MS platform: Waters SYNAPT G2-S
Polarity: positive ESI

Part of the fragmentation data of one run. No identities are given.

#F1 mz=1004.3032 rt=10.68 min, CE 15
136.081 9
159.080 7
175.074 3
261.146 9
395.283 7
411.080 4
428.046 18
497.346 100
498.351 18
499.345 6
499.358 8
595.319 5
1004.300 39

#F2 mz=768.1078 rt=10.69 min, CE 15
114.060 3
132.068 9
136.082 27
184.116 4
243.134 8
261.146 100
262.150 13
263.135 4
342.112 4
428.045 10
428.053 5
737.121 4
768.115 10

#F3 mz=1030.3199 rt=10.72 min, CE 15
136.082 13
421.300 16
422.303 4
428.048 22
523.361 100
524.365 38
525.362 11
525.373 5
621.338 4
1030.320 56

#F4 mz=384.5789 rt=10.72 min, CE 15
99.073 44
124.095 44
136.084 100
137.082 16
157.050 25
177.019 17
184.044 54
185.114 34
248.198 57
255.103 60
261.141 81
279.081 43
282.921 26
292.245 31
312.065 47
320.072 42
326.326 66
368.244 37

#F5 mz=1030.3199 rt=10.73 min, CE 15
136.081 10
261.146 6
410.038 3
421.297 11
421.305 6
422.301 5
428.048 25
523.360 100
524.363 31
525.365 7
1030.318 59

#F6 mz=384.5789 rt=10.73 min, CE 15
99.077 24
125.164 16
132.068 18
136.083 100
136.179 12
187.090 19
226.211 11
229.189 13
234.205 6
268.246 24
348.304 9

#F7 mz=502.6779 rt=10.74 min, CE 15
61.027 10
72.062 11
79.076 10
81.089 11
85.085 9
87.085 17
90.035 9
109.121 9
126.094 12
135.138 16
136.083 100
141.087 16
142.116 9
159.081 22
243.135 9
261.140 19
261.146 76
262.150 16
283.172 9
414.344 8
428.046 11
476.183 9

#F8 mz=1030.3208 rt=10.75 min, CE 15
136.081 4
261.145 4
410.032 3
421.299 9
422.304 5
428.048 24
429.052 4
523.362 100
524.367 34
525.365 9
527.390 4
1030.319 53

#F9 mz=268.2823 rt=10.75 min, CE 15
87.112 9
97.121 6
98.981 13
105.078 8
109.121 17
130.108 16
140.137 11
141.151 13
143.109 7
207.169 8
209.192 31
210.206 5
225.107 7
240.252 19
268.282 100

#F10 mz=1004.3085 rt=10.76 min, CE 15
136.082 18
261.145 8
341.106 3
395.285 8
410.039 5
428.042 6
428.050 18
429.054 4
438.986 3
497.296 4
497.345 100
498.342 3
498.354 14
498.364 7
499.355 10
595.320 5
615.196 4
823.377 3
838.029 4
1004.307 61

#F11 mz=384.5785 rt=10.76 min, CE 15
114.105 4
115.070 8
116.953 11
119.055 11
119.069 12
122.088 8
136.083 100
137.086 22
141.086 15
145.125 5
152.048 14
157.806 5
169.164 7
177.019 8
192.067 10
243.135 5
254.183 7
301.161 4
326.172 4
367.239 10
368.218 4

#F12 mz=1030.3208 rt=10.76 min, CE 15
136.083 7
261.146 10
330.073 5
410.036 4
421.300 16
422.301 4
428.047 29
429.048 3
523.362 100
524.365 31
525.363 13
527.391 7
621.326 4
1030.320 65

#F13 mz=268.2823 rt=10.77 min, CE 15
135.086 5
149.139 5
198.087 6
199.140 7
211.121 20
211.208 12
212.103 8
220.245 6
268.285 100

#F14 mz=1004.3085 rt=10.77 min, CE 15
99.075 5
136.082 14
197.112 5
261.146 10
279.121 3
330.077 4
395.283 6
428.048 29
454.499 4
497.347 100
498.344 10
498.352 26
499.343 12
499.359 10
595.311 3
884.976 4
975.907 3
995.929 5
1004.304 47

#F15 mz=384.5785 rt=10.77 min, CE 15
97.086 8
129.054 13
132.070 17
136.083 100
148.142 11
159.080 17
160.080 19
191.088 19
197.109 20
200.099 33
212.129 18
229.144 10
243.088 11
243.133 9
263.145 21
266.190 14
301.195 18
303.675 15
311.293 14
358.166 8
368.240 9
369.249 8

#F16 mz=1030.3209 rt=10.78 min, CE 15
136.083 6
410.037 3
421.299 8
428.049 26
523.361 100
524.362 37
525.365 13
527.393 3
1030.319 57

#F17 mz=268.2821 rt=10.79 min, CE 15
66.066 7
82.060 7
112.095 17
168.017 16
169.094 9
183.139 14
185.840 11
200.117 8
242.149 5
254.058 8
268.282 100

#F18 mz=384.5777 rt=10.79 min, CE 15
85.030 15
88.042 18
119.055 8
124.095 29
128.977 24
136.084 100
155.108 13
170.085 18
174.149 13
179.107 10
261.148 14
275.199 8
282.267 33
299.294 8
312.063 8
351.713 10
364.047 36
367.239 12
369.297 15
371.936 13
373.005 15
382.981 17

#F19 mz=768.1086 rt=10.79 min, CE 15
72.064 3
88.040 3
113.078 5
136.082 22
142.107 3
159.080 4
175.079 3
184.118 4
261.145 100
262.150 7
330.073 7
379.212 3
408.906 4
410.036 12
411.037 3
428.048 28
467.388 4
509.914 3
574.176 3
768.098 6

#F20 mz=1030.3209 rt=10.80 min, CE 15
136.083 10
330.077 3
410.037 4
421.303 8
422.304 6
428.047 31
429.045 5
465.385 3
523.362 100
524.364 45
525.351 5
525.372 7
527.391 9
621.328 3
1030.322 46

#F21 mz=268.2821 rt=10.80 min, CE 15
91.073 6
93.090 11
123.136 11
158.173 19
185.064 6
215.106 9
224.156 6
252.986 5
268.282 100

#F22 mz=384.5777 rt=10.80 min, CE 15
56.039 10
81.085 12
83.931 13
85.085 8
88.043 13
95.071 15
97.085 16
99.003 18
112.097 26
135.007 7
136.082 100
137.948 27
148.055 10
155.106 18
204.128 12
243.195 8
263.153 17
281.732 23
282.259 13
326.209 26
327.149 67
367.239 9

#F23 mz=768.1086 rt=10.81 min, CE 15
114.060 4
132.068 6
136.082 7
159.079 9
243.135 8
261.146 100
262.148 31
263.145 6
312.068 3
341.106 5
425.483 4
428.049 19
551.554 8
768.108 16

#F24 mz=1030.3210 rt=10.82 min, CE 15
136.083 9
261.143 4
330.077 5
410.039 3
421.300 13
428.047 23
523.361 100
524.365 26
525.349 4
525.367 3
526.362 4
527.395 6
1030.319 62

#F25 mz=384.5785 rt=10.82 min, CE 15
92.047 33
109.920 25
119.056 19
136.080 100
137.086 13
150.112 27
151.032 12
158.121 16
174.053 10
182.120 21
221.102 18
226.181 15
237.290 16
262.149 18
269.253 18
301.377 10
327.121 12
328.954 10
369.239 12
370.311 8
372.180 14
380.982 10

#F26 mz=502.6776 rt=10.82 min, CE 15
67.066 4
83.067 9
88.041 9
99.075 9
103.915 5
109.121 7
114.056 7
121.120 12
128.975 5
131.110 8
136.083 29
142.105 9
149.154 4
159.079 28
183.065 6
243.138 9
261.145 100
262.147 8
263.143 5
263.153 6
428.047 28
498.552 5

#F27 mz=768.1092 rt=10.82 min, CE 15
85.083 4
88.042 6
114.056 10
132.068 4
136.082 13
141.086 3
142.105 3
159.080 4
175.076 6
261.145 100
262.147 23
312.072 3
324.697 4
341.109 7
369.403 3
391.260 5
399.251 3
416.958 3
428.047 28
532.988 3
711.146 4
768.115 24

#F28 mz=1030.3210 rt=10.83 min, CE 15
136.082 16
261.146 12
341.111 3
421.295 3
421.303 9
428.048 27
523.353 32
523.363 100
524.362 43
525.364 15
527.389 9
551.222 5
1030.317 56

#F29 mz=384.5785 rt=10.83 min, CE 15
60.911 16
106.981 20
125.062 23
136.083 100
137.170 23
141.091 16
145.073 18
182.136 22
184.116 16
216.262 28
257.087 34
261.147 21
267.272 28
268.243 18
275.239 14
283.197 17
284.275 27
312.069 23
343.143 16
344.144 16
352.316 27
367.238 20

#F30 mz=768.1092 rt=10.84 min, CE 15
99.074 4
114.057 5
136.082 25
141.086 6
159.077 4
184.116 6
243.134 5
261.146 100
262.147 9
428.049 28
429.042 4
508.002 5
508.011 4
768.111 19

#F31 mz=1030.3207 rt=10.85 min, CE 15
136.083 12
159.081 5
244.886 4
261.143 5
421.298 9
428.049 34
523.361 100
524.367 36
525.366 8
527.392 7
621.334 4
1030.320 57

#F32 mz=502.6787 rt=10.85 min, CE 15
72.063 12
113.079 8
132.067 15
135.135 9
136.083 44
137.086 9
159.076 11
178.102 8
184.119 15
222.787 9
237.244 9
243.138 14
261.144 100
262.148 14
263.137 10
293.168 10
301.106 16
327.101 11
341.114 8
375.244 8
428.051 25
441.338 9

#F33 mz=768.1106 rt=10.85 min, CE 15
85.084 6
88.043 4
99.076 5
136.084 11
166.108 4
246.826 4
261.145 100
262.146 13
263.150 4
386.417 3
410.044 4
428.043 3
429.049 3
768.109 14
768.122 10

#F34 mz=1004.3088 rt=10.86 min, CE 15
136.083 9
261.144 4
330.073 6
330.079 3
395.287 6
428.048 13
429.052 4
437.134 4
497.347 100
498.349 30
499.349 8
499.360 5
500.358 3
1004.306 55

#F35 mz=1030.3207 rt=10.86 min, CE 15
136.081 7
410.034 8
410.043 3
421.299 9
428.048 31
429.052 4
523.360 100
524.354 6
524.366 30
525.356 5
525.373 6
527.385 5
527.397 7
621.334 5
729.891 3
1030.321 58

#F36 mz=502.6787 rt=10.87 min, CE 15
95.107 8
98.045 5
113.083 6
132.078 9
136.077 7
136.081 33
137.086 6
137.158 6
177.020 9
190.094 10
232.141 5
237.237 5
261.147 100
262.141 7
301.122 5
312.067 9
395.280 8
410.035 5
428.046 23
429.054 5
497.364 7
498.344 5

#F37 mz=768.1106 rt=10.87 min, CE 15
124.097 9
132.069 5
136.082 6
157.120 7
159.079 9
166.105 3
184.120 8
243.136 8
261.145 100
262.150 18
263.144 8
330.079 6
337.914 3
428.043 25
428.053 7
508.007 7
612.056 4
652.326 4
768.113 35

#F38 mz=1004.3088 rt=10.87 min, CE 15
136.082 4
237.241 3
261.146 6
330.075 4
395.290 6
428.047 16
428.058 4
497.348 100
498.349 23
499.352 15
1004.304 39

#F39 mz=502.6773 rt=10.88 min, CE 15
72.064 22
114.060 20
116.037 32
130.108 22
132.068 31
136.083 99
137.080 31
138.162 26
142.110 29
158.048 44
159.081 25
160.174 38
184.116 39
237.240 46
254.000 30
261.148 100
343.070 37
354.161 23
360.651 29
428.050 46
440.833 29
498.352 39

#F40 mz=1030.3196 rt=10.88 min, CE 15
136.084 21
261.144 4
261.152 6
312.069 6
330.080 4
409.919 3
421.299 20
422.301 6
428.047 37
429.056 4
523.361 100
524.365 54
525.365 16
525.377 3
527.390 12
1030.321 87

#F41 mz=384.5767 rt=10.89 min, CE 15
99.002 9
108.101 20
132.122 7
136.080 39
136.084 100
142.052 13
184.119 15
219.908 8
239.134 6
244.141 12
264.082 5
270.212 9
307.124 12
310.297 7
313.217 8
317.242 23
326.163 5
334.806 6
344.027 7
361.045 9
367.247 7

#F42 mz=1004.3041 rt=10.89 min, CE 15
136.082 10
159.079 5
237.244 3
330.069 5
345.074 5
395.285 7
396.286 6
410.039 6
428.047 24
497.347 100
498.350 31
499.337 4
499.350 5
499.363 11
1004.307 56

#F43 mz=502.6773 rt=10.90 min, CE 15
79.074 8
98.044 11
107.104 8
107.109 18
124.095 15
132.068 18
133.120 11
136.082 100
141.088 8
159.073 10
159.081 11
184.119 19
223.117 9
261.143 54
263.134 10
329.251 10
332.081 9
358.200 12
410.037 9
428.050 12
429.056 13
464.224 14

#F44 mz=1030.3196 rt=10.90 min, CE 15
136.082 11
261.140 4
261.146 7
421.294 6
421.302 7
422.303 4
428.048 26
508.000 3
523.361 100
524.362 28
525.361 6
527.385 5
1030.319 53

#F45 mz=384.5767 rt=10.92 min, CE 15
95.104 60
97.048 50
136.084 54
148.098 90
168.155 64
195.136 46
211.152 44
226.235 40
241.174 34
245.252 38
261.145 88
263.143 100
264.235 44
301.752 30
356.160 28
367.283 48

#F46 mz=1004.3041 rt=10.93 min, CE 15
136.079 3
136.084 5
159.080 4
261.143 4
330.075 4
395.281 5
428.048 24
497.347 100
498.349 22
499.341 4
499.357 19
500.377 4
1004.304 44

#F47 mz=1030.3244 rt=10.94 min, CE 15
136.083 15
261.143 9
330.079 5
341.104 4
421.300 17
428.049 29
429.047 5
523.362 100
524.359 11
524.369 17
525.348 5
527.392 5
1030.318 59

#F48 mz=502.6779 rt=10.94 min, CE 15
67.073 13
72.060 10
106.083 11
107.108 10
136.083 100
159.078 13
159.083 8
211.161 8
217.920 12
243.138 12
250.271 8
261.146 98
262.146 11
291.365 11
398.152 14
413.263 11
428.049 60
448.491 8
458.748 8
489.324 10
489.993 14
497.344 13

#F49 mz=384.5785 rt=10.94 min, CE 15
136.081 100
137.083 35
138.081 13
142.109 61
144.110 18
172.154 13
186.112 32
201.134 24
218.173 15
266.086 30
268.240 26
269.132 19
269.251 40
347.239 17
368.418 13
380.959 56

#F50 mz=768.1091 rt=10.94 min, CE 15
114.060 7
136.082 12
142.107 6
175.073 4
184.115 4
243.137 3
261.145 100
262.149 33
410.038 4
428.027 4
428.044 14
429.052 3
432.928 8
463.427 4
505.544 4
507.999 9
511.382 6
557.234 4
560.569 7
745.331 4
768.105 14
768.120 7

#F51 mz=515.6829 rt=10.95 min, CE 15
95.106 8
98.042 8
107.105 10
121.122 10
132.067 14
136.082 100
159.082 13
166.183 10
243.132 7
245.246 11
261.144 87
261.149 55
262.145 7
263.137 10
263.793 7
331.251 7
336.207 8
422.775 13
428.045 17
428.055 13
429.047 13
507.904 8

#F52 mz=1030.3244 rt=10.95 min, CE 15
136.082 16
261.147 7
421.302 20
428.041 14
428.050 22
429.049 3
523.361 100
524.364 24
525.366 9
526.369 3
527.393 5
1030.319 55

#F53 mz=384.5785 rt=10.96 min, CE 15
72.064 34
97.048 7
134.061 18
136.083 100
137.042 8
137.084 32
142.106 30
144.066 10
157.121 20
158.125 14
158.136 13
208.074 17
215.154 18
226.911 10
233.094 10
261.145 15
330.073 8
366.267 26
369.252 34

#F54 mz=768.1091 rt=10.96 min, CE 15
88.040 9
132.069 4
136.084 11
137.081 3
142.107 10
243.136 7
261.145 100
262.144 13
262.150 8
295.154 3
428.050 36
429.049 3
429.058 4
431.239 5
768.113 26

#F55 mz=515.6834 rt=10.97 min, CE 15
81.089 7
88.040 12
88.861 8
123.139 10
132.166 7
136.081 64
176.202 9
202.871 9
243.134 11
261.144 100
262.148 14
263.143 9
283.696 8
330.074 9
379.238 9
443.240 10
451.735 14
470.419 8
478.678 7
498.396 9
499.179 8
510.281 9

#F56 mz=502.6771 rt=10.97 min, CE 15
124.097 8
132.070 14
136.083 38
143.108 6
144.067 6
147.138 6
256.095 7
258.993 6
260.084 6
261.147 100
339.416 16
404.288 7
410.041 11
428.049 10
430.424 6
432.970 14
439.932 6
442.875 6
448.447 6
467.921 6
497.057 7
499.362 9

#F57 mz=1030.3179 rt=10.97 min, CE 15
136.083 9
159.080 3
261.145 8
421.298 14
422.302 3
428.046 24
523.362 100
524.365 37
525.366 4
526.362 3
527.387 8
701.644 3
1030.326 37

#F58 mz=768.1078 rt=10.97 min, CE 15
132.069 3
136.081 3
250.111 4
261.145 100
262.146 8
312.061 5
314.799 5
330.072 3
331.075 4
398.773 4
428.053 3
468.385 4
768.106 22

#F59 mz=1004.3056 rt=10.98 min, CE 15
85.085 3
136.083 11
261.144 3
261.148 8
330.073 6
353.876 4
395.288 9
396.295 6
398.300 3
428.049 15
429.043 5
496.370 4
497.347 100
498.352 22
499.355 18
499.369 13
500.362 5
595.313 4
597.328 3
810.058 3
1004.306 41

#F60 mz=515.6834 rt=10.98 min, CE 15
95.067 9
95.106 24
107.068 11
109.122 12
136.081 75
141.070 12
142.108 20
159.081 10
176.078 12
182.170 9
184.119 22
243.135 19
261.145 100
261.726 9
262.147 13
262.154 12
330.077 22
341.106 22
410.042 9
427.467 12
434.703 9
487.013 9
